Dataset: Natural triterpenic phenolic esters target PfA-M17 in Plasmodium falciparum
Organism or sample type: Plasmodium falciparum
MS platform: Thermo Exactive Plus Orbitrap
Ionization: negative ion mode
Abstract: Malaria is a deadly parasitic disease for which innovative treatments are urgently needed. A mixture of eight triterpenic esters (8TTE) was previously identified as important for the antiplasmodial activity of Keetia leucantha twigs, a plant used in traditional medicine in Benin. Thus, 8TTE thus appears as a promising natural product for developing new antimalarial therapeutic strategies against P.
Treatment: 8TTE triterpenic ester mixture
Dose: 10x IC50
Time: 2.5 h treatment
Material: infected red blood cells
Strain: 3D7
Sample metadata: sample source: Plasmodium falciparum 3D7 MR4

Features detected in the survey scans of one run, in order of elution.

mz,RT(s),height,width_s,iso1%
175.019,828,1.3e6,3,-
174.933,828,6.6e5,7,-
131.071,829,1.7e6,6,8
898.419,829,8.9e5,6,31
302.044,829,8.6e5,6,-
810.438,829,8.1e5,5,17
918.029,829,1.8e6,6,23
159.066,829,1.0e6,4,-
986.400,829,7.4e5,4,16
579.794,829,5.0e5,15,-
275.016,830,3.8e6,5,9
742.066,830,3.4e6,6,22
174.892,830,8.0e5,7,-
248.022,830,7.6e5,6,-
450.980,830,7.0e5,5,12
129.055,830,4.4e5,8,-
174.960,831,2.2e6,19,-
259.056,832,6.1e5,4,-
204.998,832,5.5e5,5,-
663.084,832,4.8e5,5,29
174.981,832,4.3e5,4,-
184.985,832,1.4e6,5,-
403.831,832,1.3e6,36,-
496.941,832,7.5e5,5,10
320.977,833,1.3e6,6,8
166.974,833,8.2e5,5,-
324.050,833,4.6e5,5,11
174.972,833,8.4e5,3,-
192.022,834,4.2e6,8,-
289.067,834,1.3e6,6,12
196.938,834,8.9e5,8,-
344.954,834,5.0e5,5,-
578.957,834,1.9e6,5,12
168.990,834,1.7e6,5,-
159.066,835,1.6e6,10,9
617.979,835,8.1e5,5,17
350.931,835,4.5e5,14,-
754.920,835,4.2e5,5,-
442.016,836,2.5e6,5,12
111.008,836,2.1e6,6,5
154.998,836,1.5e6,6,6
348.972,836,8.0e5,6,-
343.006,836,6.0e5,4,13
233.102,836,1.5e6,5,-
299.233,836,7.7e5,12,17
174.973,836,5.6e5,3,-
174.941,836,5.1e5,5,-
136.076,837,1.0e6,9,9
359.254,837,1.0e6,19,-
266.957,837,8.6e5,4,-
174.972,837,9.2e5,3,-
196.922,837,8.0e5,2,-
270.976,838,2.2e6,5,6
140.967,838,1.2e6,2,-
115.040,838,5.9e5,8,-
233.102,838,1.4e6,5,-
174.892,838,5.4e5,14,-
228.051,839,8.9e5,5,13
344.028,840,3.2e6,5,12
140.967,840,1.4e6,3,-
624.850,840,1.3e6,6,-
396.036,840,1.7e6,5,11
174.960,840,1.5e6,13,-
157.086,840,1.2e6,7,-
370.890,840,8.0e5,4,-
474.032,841,1.9e6,6,11
338.988,841,2.6e6,7,7
514.951,841,8.8e5,7,-
203.055,841,7.3e5,7,-
174.973,841,4.4e5,4,-
176.935,842,1.8e6,6,-
174.970,842,4.8e5,2,-
352.899,842,1.1e6,6,-
129.019,842,8.1e5,6,-
528.862,842,4.6e5,5,-
406.243,842,4.5e5,9,20
176.960,843,2.1e6,12,-
215.184,843,1.4e6,11,-
347.170,843,1.4e6,6,20
414.043,843,7.1e5,4,15
176.925,843,5.4e5,4,-
202.108,843,5.1e5,16,-
218.139,844,3.5e6,10,-
302.233,844,3.3e6,7,18
141.055,844,1.4e6,7,9
341.063,844,4.6e5,5,15
167.978,844,4.1e5,5,-
342.938,845,3.6e6,5,5
340.990,845,1.0e6,5,10
208.061,845,8.7e5,5,10
518.901,845,7.1e5,5,-
334.957,845,2.2e6,4,6
174.952,845,1.4e6,15,-
359.001,845,6.0e5,6,10
174.939,845,5.2e5,4,-
131.071,846,3.2e6,9,6
177.076,846,9.0e5,71,-
288.217,846,7.5e5,31,15
218.139,847,3.7e6,3,-
175.096,847,2.6e6,2,-
273.072,848,2.3e6,5,12
174.113,848,4.6e5,21,-
127.076,848,1.3e6,8,8
246.170,848,9.4e5,48,-
548.865,848,8.3e5,13,-
244.191,848,4.6e5,52,15
232.118,848,4.5e5,53,-
158.118,849,2.2e6,22,10
196.938,849,1.3e6,47,-
189.076,849,6.0e5,13,-
218.139,849,3.7e6,12,12
372.901,849,1.1e6,85,-
230.175,849,8.3e5,51,15
233.102,850,1.8e6,45,-
200.165,851,4.4e5,63,-
235.118,851,4.2e5,54,-
161.081,852,2.8e6,9,-
260.149,852,1.5e6,23,-
268.191,852,7.5e5,19,-
200.128,852,6.2e5,14,13
452.951,853,1.5e6,6,-
158.082,853,9.5e5,6,10
777.947,854,9.6e5,6,16
304.078,854,8.6e5,5,14
303.082,854,4.0e6,6,12
427.018,854,4.4e5,5,-
317.098,855,7.2e5,5,15
443.384,855,7.0e5,13,-
401.014,856,9.2e5,6,12
355.332,856,8.0e5,14,22
391.309,857,1.9e6,11,23
388.233,857,6.0e5,10,25
511.410,857,6.0e5,8,33
501.426,857,5.2e5,6,27
157.086,858,2.3e6,9,-
272.222,858,9.0e5,8,17
112.085,858,5.0e5,10,-
155.074,858,5.0e5,3,-
289.067,859,9.0e5,5,11
196.975,860,5.9e5,5,-
174.953,860,6.3e5,12,-
304.176,861,2.3e6,11,-
286.238,861,3.8e6,9,17
182.988,861,2.7e6,5,-
248.023,862,8.8e5,5,8
215.176,863,5.6e5,25,11
261.133,863,4.7e5,44,-
303.082,864,2.5e6,5,13
377.134,864,6.2e5,5,24
157.050,865,4.2e5,7,-
598.050,865,7.0e5,6,17
355.259,866,2.9e6,9,22
174.960,866,5.2e5,16,-
163.039,866,5.1e5,6,-
410.026,866,4.7e5,6,12
211.097,866,4.6e5,7,-
158.082,867,1.2e6,6,6
212.129,868,6.1e5,21,15
112.985,868,6.1e5,25,-
243.009,868,6.1e5,22,-
182.988,869,4.2e6,9,-
170.118,869,9.2e5,54,11
174.952,869,4.8e5,8,-
329.280,869,9.0e5,25,19
383.290,869,4.1e5,15,23
182.988,872,3.4e6,3,-
224.056,873,5.6e5,5,-
129.055,874,2.3e6,6,6
169.048,874,7.6e5,45,8
174.952,874,5.2e5,11,-
172.098,875,3.7e6,8,9
305.080,875,1.0e6,5,12
182.988,875,3.1e6,12,-
317.062,875,5.5e5,6,12
268.131,876,2.6e6,14,12
217.071,876,2.0e6,2,-
292.176,876,8.7e5,16,-
256.227,876,5.3e5,9,18
226.996,876,2.3e6,6,7
141.016,876,1.9e6,69,5
228.160,877,1.7e6,53,-
341.038,877,1.4e6,5,10
401.337,877,1.0e6,16,24
300.181,877,7.3e5,11,-
457.602,877,6.5e5,6,43
157.106,877,4.8e5,18,-
233.029,877,4.7e5,5,-
319.096,877,4.1e5,5,-
144.102,877,4.5e5,16,-
217.071,878,4.0e6,5,11
280.131,879,9.1e5,42,13
306.047,880,8.0e5,2,-
208.134,881,2.0e6,9,13
156.946,882,3.3e6,13,-
187.060,882,6.1e5,6,8
284.222,882,2.1e6,8,18
224.056,882,1.1e6,5,11
244.154,883,1.5e6,33,-
243.170,884,4.5e5,13,-
242.139,884,4.5e5,10,14
143.071,886,1.9e6,9,8
369.589,886,7.1e5,6,28
230.139,887,6.5e5,7,12
331.259,887,4.6e5,9,21
404.264,888,7.0e5,6,21
392.264,889,1.3e6,8,25
343.097,889,9.1e5,6,9
200.986,889,4.8e5,5,-
241.105,890,8.1e5,7,-
317.196,890,7.2e5,5,17
445.327,890,4.5e5,6,-
158.090,890,3.6e6,6,-
286.238,890,2.8e6,8,19
139.076,890,1.3e6,8,8
203.109,890,9.4e5,8,12
496.025,890,8.1e5,6,16
333.191,890,7.4e5,7,18
327.197,890,5.5e5,4,26
302.051,891,1.3e6,5,11
143.107,891,5.2e5,16,-
388.269,891,1.9e6,12,22
386.254,891,5.8e5,12,23
159.105,892,9.8e5,5,-
315.180,892,7.8e5,5,19
282.207,892,3.4e6,7,19
165.018,892,2.4e6,2,-
187.097,894,1.9e6,16,11
384.238,894,1.1e6,6,23
388.233,894,4.8e5,7,22
214.181,895,2.7e6,3,-
341.243,895,5.8e5,18,24
225.160,895,4.1e5,8,12
191.092,896,2.6e6,13,-
173.081,896,2.4e6,4,-
264.136,896,2.1e6,5,14
214.181,897,2.7e6,3,-
316.212,897,1.8e6,9,20
345.238,897,1.5e6,18,19
242.212,897,1.1e6,9,15
198.113,897,6.5e5,42,13
224.128,897,4.1e5,11,13
238.071,898,4.8e5,6,12
345.275,899,2.3e6,8,18
378.249,899,5.2e5,5,18
214.181,899,2.4e6,5,-
374.254,899,1.4e6,5,20
146.090,900,2.8e6,6,4
226.144,900,1.8e6,8,14
286.165,900,6.6e5,8,16
247.118,901,5.9e5,6,11
450.081,901,5.4e5,5,17
319.175,902,4.6e5,6,16
402.248,902,1.5e6,8,23
406.243,902,8.5e5,6,22
347.170,903,1.5e6,5,17
188.092,905,1.7e6,2,-
225.113,905,1.7e6,6,13
610.111,906,4.3e6,6,22
304.552,906,3.4e6,6,21
188.092,907,2.7e6,6,8
258.207,907,9.7e5,9,17
243.170,907,4.9e5,24,16
217.071,908,2.2e6,2,-
359.124,909,6.5e5,5,19
128.108,909,4.8e5,6,-
172.098,909,1.1e6,10,9
217.071,910,3.4e6,4,10
156.946,910,3.2e6,24,-
214.181,910,2.5e6,13,-
191.092,910,2.5e6,6,-
191.019,910,2.2e6,5,-
189.076,910,8.8e5,6,10
202.108,911,1.1e6,8,10
187.097,912,2.7e6,2,-
657.939,912,2.1e6,6,11
129.055,912,6.6e5,6,-
159.066,912,3.3e6,6,7
402.010,912,2.9e6,5,11
328.248,912,2.5e6,9,21
240.484,912,1.4e6,5,-
503.958,912,1.0e6,6,10
256.227,912,7.4e5,9,17
465.981,913,2.7e6,5,10
579.025,913,2.2e6,4,19
354.983,913,9.1e5,5,6
354.922,913,4.5e5,5,-
300.181,913,6.9e5,7,14
287.197,913,4.7e5,10,-
396.993,914,1.1e6,4,9
142.123,914,1.0e6,11,9
322.002,914,8.4e5,5,19
645.012,914,7.8e5,5,20
171.066,914,1.4e6,5,9
302.233,914,7.7e5,7,17
142.087,914,5.7e5,7,-
169.086,914,5.6e5,6,11
188.100,914,4.7e5,6,-
191.092,915,2.3e6,17,-
191.019,915,2.2e6,3,-
337.034,915,8.1e5,6,9
284.222,916,2.6e6,6,18
354.973,916,6.3e5,5,-
353.029,916,5.7e5,5,11
247.118,916,4.1e5,7,12
286.933,916,1.8e6,8,-
747.934,916,1.0e6,3,12
300.217,916,6.5e5,6,18
203.092,917,6.4e5,11,-
552.891,917,1.1e6,6,8
250.121,918,5.8e5,11,17
264.338,918,5.6e5,4,-
796.868,918,2.9e6,4,11
187.097,918,2.2e6,8,-
191.019,918,2.2e6,14,-
706.873,918,1.7e6,6,9
241.318,918,1.6e6,6,-
290.947,918,1.6e6,6,-
184.985,918,1.6e6,6,-
732.118,918,7.7e5,6,22
982.081,918,6.6e5,5,36
258.098,918,5.5e5,6,16
200.128,918,4.5e5,21,-
176.935,918,4.1e5,5,-
274.165,919,2.7e6,21,18
159.066,919,1.4e6,5,-
172.097,919,1.1e6,7,-
388.943,919,5.9e5,7,-
142.123,920,5.4e5,5,-
265.070,920,9.2e5,5,-
787.940,921,1.7e6,4,13
162.982,921,8.5e5,5,-
264.834,921,7.9e5,6,-
173.008,921,7.5e5,12,-
264.965,921,5.3e5,6,-
264.935,921,5.1e5,2,-
185.081,921,3.4e6,6,11
748.918,922,4.2e6,4,14
390.249,922,5.0e5,7,19
442.016,922,2.4e6,6,13
284.144,922,2.2e6,3,-
303.191,922,1.9e6,11,16
279.147,922,5.8e5,8,-
182.118,922,4.7e5,7,-
266.115,923,7.2e5,6,15
244.154,924,4.5e6,7,12
240.976,924,1.6e6,6,-
290.160,924,8.2e5,7,13
262.121,924,6.1e5,8,-
697.945,924,6.0e5,6,17
658.923,924,2.3e6,4,10
286.165,924,1.6e6,11,17
155.126,924,8.0e5,8,-
504.942,924,7.0e5,4,-
418.954,924,4.5e5,5,-
226.144,925,3.1e6,10,14
400.943,925,2.4e6,5,8
214.180,925,1.7e6,11,-
199.968,925,4.8e5,6,-
306.191,925,2.6e6,10,17
343.259,925,7.5e5,11,18
744.081,925,6.0e5,4,-
345.275,926,6.3e5,27,-
989.953,926,5.4e5,4,23
285.147,926,5.3e5,10,-
771.945,926,4.5e5,6,19
238.071,928,5.0e5,5,15
376.079,928,5.0e5,5,-
252.490,929,4.4e6,5,3
252.991,929,5.2e5,5,25
126.499,929,4.8e5,5,-
171.066,929,1.4e6,5,9
238.891,929,7.8e5,3,-
847.465,929,7.1e5,7,21
289.165,930,2.3e6,8,17
229.144,930,4.7e5,12,-
288.181,930,4.1e6,26,-
264.136,930,1.7e6,10,14
186.113,930,1.5e6,6,10
401.014,930,4.4e5,6,-
258.170,930,4.3e5,9,13
184.097,930,4.2e5,4,-
366.927,931,6.2e5,9,-
527.968,932,1.7e6,10,11
505.971,932,1.2e6,8,-
620.424,932,5.0e5,5,-
734.861,933,5.1e5,6,13
430.119,933,4.2e5,11,18
411.394,933,5.0e5,10,29
415.353,934,1.9e6,22,-
357.275,936,4.7e5,20,-
404.264,936,1.2e6,13,22
386.254,936,4.8e5,6,24
416.356,936,4.6e5,15,15
391.309,937,8.4e5,11,22
428.130,937,1.4e6,7,41
288.144,938,6.5e5,8,16
368.183,938,4.2e5,6,16
298.238,940,2.8e6,9,18
344.243,940,5.2e5,16,-
254.066,941,7.1e5,5,14
